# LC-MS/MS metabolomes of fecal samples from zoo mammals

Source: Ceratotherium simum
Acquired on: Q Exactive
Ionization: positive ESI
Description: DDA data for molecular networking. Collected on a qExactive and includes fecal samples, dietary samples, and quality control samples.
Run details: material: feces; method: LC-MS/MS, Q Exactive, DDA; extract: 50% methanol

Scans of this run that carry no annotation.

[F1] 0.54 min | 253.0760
84.9597 (I=36),
133.0347 (I=55),
161.0294 (I=999),
179.0398 (I=34),
207.0710 (I=121),
216.9504 (I=241),
234.9608 (I=297),
234.9962 (I=47)

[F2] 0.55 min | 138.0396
56.9651 (I=494),
84.9597 (I=999),
97.9914 (I=52),
102.9702 (I=159),
115.0239 (I=67),
120.9808 (I=33),
133.0346 (I=180)

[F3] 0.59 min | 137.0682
50.9198 (I=30),
62.9819 (I=480),
67.9602 (I=34),
88.9975 (I=61),
96.9220 (I=49),
104.9923 (I=999),
106.9418 (I=39),
108.0863 (I=34),
137.0685 (I=698)

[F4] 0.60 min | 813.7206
80.9478 (I=414),
82.9449 (I=127),
96.9218 (I=999),
98.9189 (I=325),
112.8956 (I=936),
114.8931 (I=329),
196.8654 (I=83),
198.8619 (I=117),
206.8940 (I=90),
254.8229 (I=149),
256.8207 (I=287),
258.8172 (I=188),
270.7983 (I=161),
272.7945 (I=131)

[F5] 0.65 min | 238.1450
81.0702 (I=23),
145.9653 (I=23),
151.9769 (I=37),
163.9771 (I=43),
164.0915 (I=29),
164.9303 (I=169),
164.9848 (I=31),
167.9934 (I=159),
177.9922 (I=284),
180.9039 (I=999),
187.0661 (I=22),
191.1286 (I=26),
195.0024 (I=119),
220.1095 (I=27)

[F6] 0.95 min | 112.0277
56.9651 (I=140),
57.0338 (I=41),
74.9752 (I=20),
75.0097 (I=178),
84.0149 (I=999),
90.0150 (I=47),
93.0202 (I=751),
99.0202 (I=51)

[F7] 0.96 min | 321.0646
149.0121 (I=45),
154.9821 (I=30),
199.0080 (I=130),
211.0078 (I=148),
228.0218 (I=34),
228.9759 (I=231),
229.0184 (I=999),
246.9789 (I=325),
247.0292 (I=30)

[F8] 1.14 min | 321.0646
149.0119 (I=31),
154.9818 (I=49),
172.9922 (I=33),
199.0078 (I=157),
211.0081 (I=147),
228.0217 (I=62),
228.9757 (I=238),
229.0183 (I=999),
246.9791 (I=321),
247.0291 (I=35)

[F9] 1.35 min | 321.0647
172.9914 (I=39),
199.0077 (I=150),
211.0079 (I=151),
228.0228 (I=26),
228.9716 (I=188),
229.0183 (I=999),
246.9789 (I=298),
247.0751 (I=56)

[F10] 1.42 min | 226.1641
70.9166 (I=54),
95.0856 (I=57),
140.0335 (I=99),
143.9188 (I=67),
152.9862 (I=98),
164.9841 (I=324),
184.9479 (I=999),
197.0123 (I=236),
207.0547 (I=276),
208.0577 (I=87),
209.0120 (I=94),
223.0758 (I=380),
224.0794 (I=86)

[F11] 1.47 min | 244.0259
116.9634 (I=23),
146.9738 (I=36),
158.9807 (I=28),
164.9845 (I=130),
190.9996 (I=32),
202.9701 (I=25),
202.9998 (I=157),
214.9401 (I=21),
221.0105 (I=999),
244.0262 (I=32)

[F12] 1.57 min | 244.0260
116.9636 (I=23),
128.9635 (I=20),
146.9738 (I=27),
158.9810 (I=22),
164.9845 (I=141),
191.0000 (I=62),
202.9697 (I=20),
202.9998 (I=150),
203.0886 (I=26),
220.0027 (I=21),
221.0105 (I=999),
221.0867 (I=27),
244.0255 (I=39)

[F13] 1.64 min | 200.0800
74.0964 (I=48),
110.0306 (I=57),
119.0359 (I=999),
128.0412 (I=159),
128.9508 (I=63),
131.0015 (I=38),
146.9613 (I=32),
147.0489 (I=61),
149.0119 (I=25),
156.0541 (I=38),
158.9617 (I=28),
163.0620 (I=232),
184.0672 (I=37),
200.0802 (I=342)

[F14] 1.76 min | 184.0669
57.0338 (I=64),
72.9371 (I=96),
110.0307 (I=57),
112.0281 (I=82),
113.9637 (I=394),
118.0165 (I=44),
119.0359 (I=999),
127.0221 (I=223),
128.0412 (I=229),
131.9742 (I=136),
141.9587 (I=128),
147.0490 (I=139),
159.9689 (I=103),
166.0498 (I=118)

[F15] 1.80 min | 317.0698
163.0276 (I=23),
168.9978 (I=22),
187.0080 (I=116),
199.0079 (I=27),
213.0238 (I=29),
219.0539 (I=147),
225.0234 (I=108),
235.0260 (I=27),
237.0647 (I=141),
242.0372 (I=56),
243.0341 (I=999),
269.0496 (I=88),
317.0708 (I=398)

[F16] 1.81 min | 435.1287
219.0538 (I=987),
235.0271 (I=24),
237.0644 (I=999),
255.0304 (I=903),
260.0799 (I=39),
273.0415 (I=59),
399.1531 (I=74)

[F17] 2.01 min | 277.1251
50.0795 (I=6),
91.1187 (I=7),
95.0489 (I=6),
138.1680 (I=7),
164.9846 (I=47),
191.0000 (I=35),
193.9289 (I=7),
202.9996 (I=10),
203.0814 (I=8),
235.0263 (I=8),
235.1691 (I=158),
259.1075 (I=48),
277.1255 (I=999)

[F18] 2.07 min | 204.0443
79.0542 (I=25),
81.0004 (I=81),
121.9579 (I=49),
124.1122 (I=29),
133.0075 (I=37),
140.0709 (I=45),
145.0075 (I=322),
151.0178 (I=72),
162.0303 (I=55),
163.0178 (I=999),
168.0656 (I=44),
181.0286 (I=476)

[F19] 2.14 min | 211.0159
88.9683 (I=33),
111.9843 (I=71),
113.9636 (I=50),
123.0233 (I=46),
135.0233 (I=123),
136.0271 (I=64),
137.0276 (I=34),
146.9739 (I=939),
153.0340 (I=41),
164.9845 (I=244),
169.9899 (I=999),
174.0423 (I=77),
188.0001 (I=85),
193.0975 (I=63)

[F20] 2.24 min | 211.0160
70.9580 (I=29),
88.9683 (I=37),
110.0601 (I=27),
111.9844 (I=77),
113.9639 (I=60),
123.0233 (I=34),
135.0233 (I=106),
136.0269 (I=63),
146.9739 (I=872),
153.0343 (I=28),
164.9846 (I=251),
169.9899 (I=999),
174.0419 (I=60),
188.0003 (I=71)

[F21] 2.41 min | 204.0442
81.0005 (I=31),
101.0596 (I=24),
121.9579 (I=56),
124.1121 (I=31),
125.0023 (I=23),
126.0437 (I=87),
133.0075 (I=43),
139.9820 (I=33),
145.0075 (I=358),
151.0182 (I=88),
162.0305 (I=25),
163.0179 (I=999),
181.0286 (I=395)

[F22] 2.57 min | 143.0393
60.9579 (I=25),
78.9970 (I=33),
79.0179 (I=103),
84.0153 (I=21),
88.0231 (I=92),
97.0076 (I=124),
97.0647 (I=23),
102.0130 (I=68),
102.0206 (I=24),
120.0236 (I=999),
143.0410 (I=31)

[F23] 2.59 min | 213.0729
56.9651 (I=68),
112.9911 (I=125),
130.9584 (I=35),
131.0016 (I=566),
131.9299 (I=180),
147.9451 (I=50),
148.9437 (I=44),
148.9685 (I=78),
149.0121 (I=999),
149.9405 (I=221),
167.0228 (I=207),
171.9905 (I=33),
172.0279 (I=62),
213.0732 (I=939)

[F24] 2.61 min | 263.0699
131.0017 (I=39),
135.0234 (I=130),
149.0122 (I=238),
153.0343 (I=38),
163.0546 (I=229),
167.0232 (I=29),
171.0322 (I=41),
189.0456 (I=292),
189.0690 (I=151),
201.0687 (I=143),
207.0429 (I=999),
215.0490 (I=268),
245.0705 (I=199),
263.0706 (I=547)

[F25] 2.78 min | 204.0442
81.0004 (I=36),
97.0075 (I=20),
121.9577 (I=93),
133.0078 (I=40),
139.9820 (I=37),
145.0075 (I=335),
151.0181 (I=93),
163.0179 (I=999),
181.0286 (I=456),
186.0342 (I=20),
204.0441 (I=22)

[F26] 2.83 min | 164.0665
82.0138 (I=205),
100.0243 (I=999),
105.0335 (I=159),
115.0866 (I=334),
118.0349 (I=345),
121.9578 (I=177),
123.0399 (I=90),
123.9548 (I=140),
131.0016 (I=60),
132.0492 (I=46),
139.9816 (I=42),
145.0075 (I=55),
149.0121 (I=156),
164.0683 (I=44)

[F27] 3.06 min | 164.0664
82.0137 (I=180),
100.0242 (I=999),
105.0334 (I=109),
115.0865 (I=146),
118.0348 (I=315),
121.9578 (I=142),
123.0400 (I=100),
123.9548 (I=111),
131.0015 (I=37),
139.9821 (I=38),
141.0508 (I=47),
145.0077 (I=36),
149.0120 (I=93),
164.0683 (I=35)

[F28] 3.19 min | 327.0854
123.0443 (I=37),
137.0236 (I=21),
219.0807 (I=35),
235.0748 (I=43),
237.0906 (I=48),
253.0862 (I=107),
263.0702 (I=942),
265.0849 (I=113),
279.0655 (I=62),
281.0806 (I=999),
291.0655 (I=49),
309.0752 (I=248),
327.0822 (I=500)

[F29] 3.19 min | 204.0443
81.0003 (I=27),
121.9579 (I=149),
133.0076 (I=53),
139.9819 (I=48),
145.0075 (I=361),
151.0182 (I=77),
162.0307 (I=35),
163.0179 (I=999),
181.0286 (I=455),
186.0342 (I=25)

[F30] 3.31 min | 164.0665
82.0138 (I=188),
100.0243 (I=999),
105.0335 (I=104),
115.0865 (I=206),
118.0349 (I=328),
121.9578 (I=145),
123.0402 (I=116),
123.9549 (I=95),
131.0016 (I=43),
132.0491 (I=36),
139.9819 (I=28),
141.0508 (I=46),
149.0120 (I=119),
164.0701 (I=199)

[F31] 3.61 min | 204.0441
81.0004 (I=22),
97.0074 (I=20),
121.9578 (I=181),
133.0074 (I=41),
139.9697 (I=30),
139.9816 (I=50),
145.0075 (I=356),
151.0180 (I=85),
162.0306 (I=25),
163.0179 (I=999),
181.0285 (I=460),
186.0341 (I=27),
204.0439 (I=22)

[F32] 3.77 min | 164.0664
82.0137 (I=183),
100.0242 (I=999),
105.0335 (I=105),
115.0866 (I=207),
118.0349 (I=330),
121.9578 (I=107),
123.0400 (I=129),
123.9548 (I=74),
131.0016 (I=45),
132.0494 (I=35),
139.9687 (I=20),
141.0508 (I=45),
149.0121 (I=96)

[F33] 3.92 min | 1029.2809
325.0737 (I=103),
343.0851 (I=221),
369.0643 (I=752),
387.0747 (I=999),
410.0912 (I=85)

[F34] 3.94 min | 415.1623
112.8985 (I=23),
178.2264 (I=23),
227.0590 (I=86),
245.0445 (I=35),
245.0696 (I=999),
263.0799 (I=663),
268.0861 (I=86),
290.2617 (I=22),
415.1651 (I=27)

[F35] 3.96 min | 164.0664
57.0701 (I=24),
82.0137 (I=201),
89.0596 (I=34),
100.0243 (I=999),
105.0335 (I=105),
115.0866 (I=206),
118.0348 (I=319),
121.9578 (I=110),
123.0401 (I=123),
123.9548 (I=60),
131.0014 (I=41),
132.0492 (I=31),
141.0507 (I=54),
149.0122 (I=102)

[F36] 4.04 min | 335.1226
69.0700 (I=999),
97.0648 (I=220),
125.0958 (I=46),
150.0550 (I=947),
166.0502 (I=214),
174.1276 (I=98),
190.1226 (I=147),
202.1227 (I=129),
218.1173 (I=371),
228.1017 (I=181),
246.1123 (I=295),
289.1165 (I=89),
299.1021 (I=57),
317.1127 (I=222)

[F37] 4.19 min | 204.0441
81.0004 (I=22),
97.0074 (I=21),
121.9578 (I=269),
133.0075 (I=42),
139.9690 (I=51),
139.9815 (I=60),
145.0075 (I=318),
145.0646 (I=25),
151.0180 (I=82),
162.0306 (I=37),
163.0179 (I=999),
181.0285 (I=425),
186.0341 (I=23),
192.1165 (I=29)

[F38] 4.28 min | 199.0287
74.0964 (I=138),
97.0076 (I=89),
97.1011 (I=28),
100.0757 (I=40),
106.9919 (I=524),
115.9641 (I=139),
125.0025 (I=999),
128.9509 (I=42),
130.0077 (I=45),
133.9749 (I=32),
139.1117 (I=25),
148.0180 (I=51),
158.0029 (I=799),
176.0132 (I=312)

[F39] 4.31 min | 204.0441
81.0004 (I=21),
97.0073 (I=23),
121.9579 (I=313),
133.0076 (I=54),
139.9687 (I=48),
139.9821 (I=66),
145.0076 (I=353),
151.0184 (I=91),
162.0308 (I=46),
163.0179 (I=999),
181.0287 (I=447),
186.0338 (I=35),
204.0452 (I=28)

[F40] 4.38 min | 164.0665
82.0137 (I=188),
100.0243 (I=999),
105.0335 (I=79),
115.0866 (I=175),
118.0349 (I=320),
121.9578 (I=83),
123.0402 (I=120),
123.9547 (I=50),
131.0016 (I=38),
132.0494 (I=23),
141.0509 (I=51),
149.0121 (I=75)

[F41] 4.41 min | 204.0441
121.9579 (I=299),
125.0024 (I=21),
133.0076 (I=43),
139.9685 (I=38),
139.9816 (I=41),
145.0076 (I=344),
151.0181 (I=69),
162.0309 (I=46),
163.0178 (I=999),
181.0287 (I=456),
185.1319 (I=24),
186.0336 (I=35),
192.1158 (I=26),
204.0441 (I=23)

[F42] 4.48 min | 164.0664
82.0138 (I=188),
100.0243 (I=999),
105.0335 (I=78),
115.0866 (I=265),
118.0349 (I=379),
121.9579 (I=85),
123.0402 (I=147),
123.9548 (I=51),
131.0016 (I=49),
132.0493 (I=57),
141.0508 (I=71),
149.0121 (I=116)

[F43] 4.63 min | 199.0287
74.0964 (I=162),
97.0077 (I=97),
100.0759 (I=43),
106.9919 (I=484),
115.9641 (I=220),
125.0026 (I=999),
126.9553 (I=27),
128.9508 (I=59),
130.0077 (I=55),
133.9753 (I=55),
146.9613 (I=35),
148.0184 (I=61),
158.0029 (I=850),
176.0135 (I=340)

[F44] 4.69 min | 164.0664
82.0138 (I=193),
100.0243 (I=999),
105.0336 (I=77),
115.0866 (I=166),
118.0349 (I=355),
121.9579 (I=72),
123.0402 (I=135),
123.9548 (I=56),
131.0016 (I=28),
132.0493 (I=23),
141.0507 (I=49),
149.0121 (I=93)

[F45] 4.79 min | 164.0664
82.0138 (I=194),
100.0243 (I=999),
105.0334 (I=69),
115.0866 (I=154),
118.0349 (I=304),
121.9578 (I=72),
123.0401 (I=141),
123.9548 (I=48),
131.0017 (I=29),
141.0506 (I=49),
149.0121 (I=63)

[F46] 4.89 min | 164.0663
82.0138 (I=204),
100.0243 (I=999),
105.0335 (I=86),
115.0866 (I=180),
118.0349 (I=310),
121.9579 (I=68),
123.0402 (I=141),
123.9548 (I=46),
131.0015 (I=32),
132.0496 (I=31),
141.0508 (I=56),
149.0122 (I=87)

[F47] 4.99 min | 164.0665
82.0138 (I=194),
100.0243 (I=999),
101.0250 (I=20),
105.0335 (I=71),
115.0866 (I=157),
118.0349 (I=322),
121.9579 (I=73),
123.0402 (I=140),
123.9549 (I=50),
131.0015 (I=28),
132.0489 (I=22),
141.0507 (I=51),
149.0121 (I=63)

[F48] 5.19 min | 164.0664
82.0138 (I=190),
100.0243 (I=999),
105.0335 (I=81),
115.0866 (I=189),
118.0349 (I=314),
121.9578 (I=70),
123.0402 (I=162),
123.9550 (I=44),
131.0014 (I=37),
141.0508 (I=51),
149.0122 (I=97)

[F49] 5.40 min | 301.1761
95.0854 (I=26),
113.0708 (I=210),
114.0787 (I=28),
167.0245 (I=19),
187.0159 (I=123),
188.0252 (I=42),
205.0270 (I=29),
218.9700 (I=28),
230.9444 (I=18),
240.2320 (I=598),
241.9119 (I=18),
243.1359 (I=106),
283.1660 (I=22),
301.1774 (I=999)

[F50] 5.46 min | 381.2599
73.9515 (I=12),
81.0699 (I=15),
149.1432 (I=13),
170.9420 (I=13),
281.1441 (I=44),
299.1532 (I=117),
316.9723 (I=15),
317.1640 (I=84),
319.2601 (I=360),
319.3165 (I=15),
363.2484 (I=77),
381.2611 (I=999)

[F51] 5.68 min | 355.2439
84.9597 (I=41),
86.0964 (I=96),
145.1029 (I=22),
199.0390 (I=287),
200.0435 (I=32),
217.0496 (I=651),
218.0526 (I=135),
235.0595 (I=102),
236.7963 (I=25),
240.0651 (I=39),
258.8631 (I=105),
308.8995 (I=207),
309.9003 (I=30),
355.2449 (I=999)

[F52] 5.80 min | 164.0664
82.0138 (I=197),
100.0243 (I=999),
105.0335 (I=72),
115.0866 (I=140),
118.0349 (I=341),
121.9579 (I=59),
123.0402 (I=167),
123.9548 (I=41),
131.0013 (I=28),
141.0507 (I=57),
149.0120 (I=63)

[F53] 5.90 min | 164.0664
82.0138 (I=208),
100.0243 (I=999),
105.0335 (I=66),
115.0866 (I=183),
118.0349 (I=291),
121.9578 (I=61),
123.0403 (I=162),
123.9547 (I=34),
131.0015 (I=37),
132.0494 (I=25),
141.0507 (I=63),
149.0122 (I=76)

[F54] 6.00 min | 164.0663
56.9650 (I=23),
82.0137 (I=195),
100.0243 (I=999),
105.0334 (I=68),
115.0866 (I=272),
118.0349 (I=395),
121.9578 (I=69),
123.0402 (I=157),
123.9548 (I=37),
131.0016 (I=49),
132.0492 (I=44),
141.0508 (I=77),
149.0121 (I=128)

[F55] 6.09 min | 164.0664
82.0138 (I=207),
100.0243 (I=999),
105.0335 (I=68),
115.0866 (I=177),
118.0349 (I=350),
121.9580 (I=56),
123.0403 (I=175),
123.9548 (I=29),
131.0015 (I=40),
132.0493 (I=43),
141.0507 (I=68),
149.0121 (I=81)

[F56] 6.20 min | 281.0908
84.9597 (I=151),
102.9701 (I=31),
189.0549 (I=29),
199.0389 (I=384),
217.0495 (I=999),
235.0598 (I=110),
240.0652 (I=108)

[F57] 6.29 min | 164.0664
82.0137 (I=197),
100.0243 (I=999),
105.0335 (I=80),
115.0866 (I=273),
118.0348 (I=381),
121.9578 (I=58),
123.0402 (I=175),
123.9548 (I=31),
131.0015 (I=46),
132.0491 (I=56),
141.0507 (I=92),
149.0120 (I=130)

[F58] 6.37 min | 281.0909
84.9597 (I=170),
102.9700 (I=27),
189.0544 (I=29),
199.0388 (I=381),
217.0495 (I=999),
235.0602 (I=113),
240.0654 (I=110)

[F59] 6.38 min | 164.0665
82.0138 (I=195),
100.0243 (I=999),
105.0335 (I=63),
115.0866 (I=175),
118.0349 (I=295),
121.9579 (I=47),
123.0403 (I=172),
123.9547 (I=24),
131.0015 (I=37),
132.0493 (I=25),
141.0507 (I=63),
149.0123 (I=87)

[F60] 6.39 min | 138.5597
55.9348 (I=45),
56.9651 (I=999),
84.0150 (I=57),
97.9913 (I=118),
104.0361 (I=76),
113.0415 (I=122),
113.9638 (I=46),
121.0397 (I=65),
128.9507 (I=84)

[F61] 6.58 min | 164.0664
82.0137 (I=193),
100.0243 (I=999),
105.0335 (I=74),
115.0866 (I=228),
118.0349 (I=313),
121.9577 (I=45),
123.0402 (I=154),
123.9548 (I=26),
131.0015 (I=47),
132.0499 (I=28),
141.0507 (I=67),
149.0120 (I=106)

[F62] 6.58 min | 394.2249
227.0954 (I=571),
243.0899 (I=427),
245.1053 (I=495),
250.1102 (I=56),
257.1061 (I=361),
261.0999 (I=311),
262.0717 (I=51),
275.1159 (I=158),
288.9787 (I=67),
311.1529 (I=51),
335.1884 (I=187),
353.1992 (I=620),
371.2101 (I=999),
394.2199 (I=101)

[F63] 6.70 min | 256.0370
113.0710 (I=999),
170.0246 (I=213),
171.0216 (I=911),
186.0189 (I=51),
187.0164 (I=661),
188.0348 (I=40),
189.0322 (I=452),
205.0267 (I=195),
209.0536 (I=147),
210.0534 (I=41),
212.0478 (I=84),
215.0116 (I=656),
232.0698 (I=46),
233.0214 (I=295)

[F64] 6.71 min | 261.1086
113.0709 (I=216),
172.9528 (I=113),
173.0244 (I=143),
178.9068 (I=88),
201.0714 (I=155),
201.1636 (I=95),
218.7674 (I=93),
218.7909 (I=88),
261.1070 (I=999)

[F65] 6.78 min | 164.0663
82.0138 (I=201),
100.0243 (I=999),
105.0334 (I=71),
115.0866 (I=134),
118.0349 (I=310),
121.9578 (I=42),
123.0403 (I=175),
123.9549 (I=22),
131.0018 (I=23),
141.0508 (I=71),
149.0121 (I=55)

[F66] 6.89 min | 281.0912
84.9597 (I=164),
102.9703 (I=27),
189.0546 (I=31),
199.0389 (I=377),
217.0495 (I=999),
235.0603 (I=114),
240.0655 (I=123)

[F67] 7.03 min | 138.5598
55.9347 (I=28),
56.9426 (I=25),
56.9651 (I=999),
72.9372 (I=55),
84.0150 (I=82),
97.9914 (I=145),
104.0361 (I=118),
113.0413 (I=121),
113.9636 (I=132),
116.0022 (I=28),
121.0396 (I=134),
128.9507 (I=98)

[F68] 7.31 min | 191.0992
100.0243 (I=24),
105.9629 (I=999),
108.9038 (I=27),
121.1007 (I=25),
126.9722 (I=23),
128.0189 (I=224),
135.1170 (I=42),
140.0292 (I=22),
140.9513 (I=83),
141.9592 (I=34),
149.0236 (I=93),
149.9311 (I=25),
149.9527 (I=356),
167.9630 (I=255)

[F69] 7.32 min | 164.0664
82.0137 (I=185),
100.0243 (I=999),
105.0335 (I=106),
115.0866 (I=179),
118.0349 (I=336),
121.9575 (I=22),
123.0402 (I=206),
131.0016 (I=31),
132.0496 (I=31),
141.0508 (I=49),
149.0119 (I=75)

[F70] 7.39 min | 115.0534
56.0498 (I=132),
58.0654 (I=999),
87.0916 (I=682)

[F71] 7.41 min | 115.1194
56.0498 (I=143),
58.0654 (I=999),
87.0916 (I=647)

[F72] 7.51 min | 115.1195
56.0498 (I=127),
58.0654 (I=999),
87.0916 (I=660)

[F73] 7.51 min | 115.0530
56.0498 (I=123),
58.0654 (I=999),
87.0917 (I=625)

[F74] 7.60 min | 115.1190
56.0498 (I=121),
58.0654 (I=999),
87.0916 (I=662)

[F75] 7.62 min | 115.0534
56.0498 (I=127),
58.0654 (I=999),
87.0916 (I=662)

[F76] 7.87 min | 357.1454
80.9479 (I=160),
113.0706 (I=999),
115.0874 (I=132),
226.2873 (I=135),
239.8876 (I=148),
245.0785 (I=263),
251.8654 (I=147),
255.2110 (I=259),
273.2210 (I=657),
292.9121 (I=520),
302.9356 (I=145),
310.9012 (I=159),
315.1560 (I=140),
357.1461 (I=453)

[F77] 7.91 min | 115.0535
56.0498 (I=133),
58.0654 (I=999),
87.0916 (I=630)

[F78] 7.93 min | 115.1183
56.0498 (I=138),
58.0654 (I=999),
87.0917 (I=658)

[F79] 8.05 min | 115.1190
56.0498 (I=138),
58.0654 (I=999),
87.0917 (I=630)

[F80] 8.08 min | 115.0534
56.0498 (I=141),
58.0654 (I=999),
87.0916 (I=679)

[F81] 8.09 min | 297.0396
80.9479 (I=45),
113.0709 (I=732),
171.0215 (I=508),
187.0164 (I=378),
189.0320 (I=275),
201.0719 (I=85),
205.0267 (I=80),
212.0480 (I=72),
215.0111 (I=999),
228.0195 (I=288),
233.0219 (I=507),
256.0378 (I=164),
256.2626 (I=43),
274.0248 (I=137)

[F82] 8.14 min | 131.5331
78.9990 (I=20),
87.0040 (I=417),
88.0042 (I=999),
89.0020 (I=60),
96.0091 (I=87),
97.0095 (I=853),
98.0070 (I=39),
99.0132 (I=24),
100.0136 (I=64),
106.0148 (I=103),
111.0203 (I=200),
113.9637 (I=257),
115.9641 (I=470),
116.9722 (I=78)

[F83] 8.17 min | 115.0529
56.0498 (I=124),
58.0654 (I=999),
87.0916 (I=679)

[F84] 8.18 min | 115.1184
56.0498 (I=141),
58.0654 (I=999),
87.0917 (I=655)

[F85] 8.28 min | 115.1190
56.0498 (I=126),
58.0654 (I=999),
87.0916 (I=665)

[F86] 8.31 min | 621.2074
453.2971 (I=999)

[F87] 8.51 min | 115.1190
56.0498 (I=123),
58.0654 (I=999),
87.0917 (I=701)

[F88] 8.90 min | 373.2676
62.9820 (I=734),
90.9767 (I=107),
118.0954 (I=67),
129.1591 (I=59),
198.1439 (I=63),
269.9597 (I=63),
329.7366 (I=68),
335.3016 (I=66),
373.2683 (I=999)

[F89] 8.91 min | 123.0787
81.0447 (I=32),
82.0525 (I=999),
123.0793 (I=115)

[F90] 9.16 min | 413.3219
50.0469 (I=9),
262.8849 (I=11),
371.1606 (I=134),
372.1653 (I=120),
413.3234 (I=999)

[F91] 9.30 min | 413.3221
65.0174 (I=11),
371.1625 (I=177),
372.1667 (I=118),
413.3239 (I=999)
